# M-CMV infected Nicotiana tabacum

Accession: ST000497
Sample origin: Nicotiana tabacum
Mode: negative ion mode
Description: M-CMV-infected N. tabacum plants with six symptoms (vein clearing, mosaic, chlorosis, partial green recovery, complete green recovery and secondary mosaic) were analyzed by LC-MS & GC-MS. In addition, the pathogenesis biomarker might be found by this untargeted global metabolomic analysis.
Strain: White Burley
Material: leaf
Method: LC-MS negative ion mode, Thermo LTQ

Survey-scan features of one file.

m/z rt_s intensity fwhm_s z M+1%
371.3 174 1.5e3 2 - -
450.5 174 1.1e3 5 - -
429.2 174 9.4e2 5 - -
892.6 174 9.3e2 5 - -
716.2 174 8.3e2 3 - -
457.1 174 6.9e2 7 - -
431.2 175 1.6e3 4 - -
192.2 175 1.3e3 6 - -
447.2 175 1.1e3 2 - -
708.3 175 8.5e2 4 - -
300.3 175 8.5e2 5 - -
229.0 175 2.7e3 6 - -
205.1 175 2.1e3 2 - -
281.3 175 2.0e3 12 - -
329.1 175 1.7e3 3 - -
342.9 175 1.6e3 3 - -
647.4 175 1.4e3 2 1 44
344.0 175 1.1e3 5 - -
462.5 175 1.1e3 6 - -
405.4 175 9.4e2 5 - -
732.5 175 8.6e2 4 - -
296.1 175 8.3e2 3 - -
578.1 176 3.2e3 2 - -
452.3 176 1.3e3 3 - -
378.2 176 1.3e3 2 - -
563.2 176 1.1e3 2 - -
298.1 176 9.2e2 3 - -
580.1 176 9.1e2 4 - -
909.7 176 8.5e2 2 - -
882.3 176 8.4e2 2 - -
654.6 176 7.3e2 5 - -
377.0 176 7.2e2 3 - -
234.0 176 5.2e3 2 - -
236.0 176 4.4e3 2 - -
259.2 176 4.1e3 2 - -
244.8 176 3.3e3 2 - -
245.9 176 2.8e3 2 - -
823.2 176 2.6e3 3 1 45
403.3 176 2.4e3 3 - -
422.1 176 2.2e3 4 - -
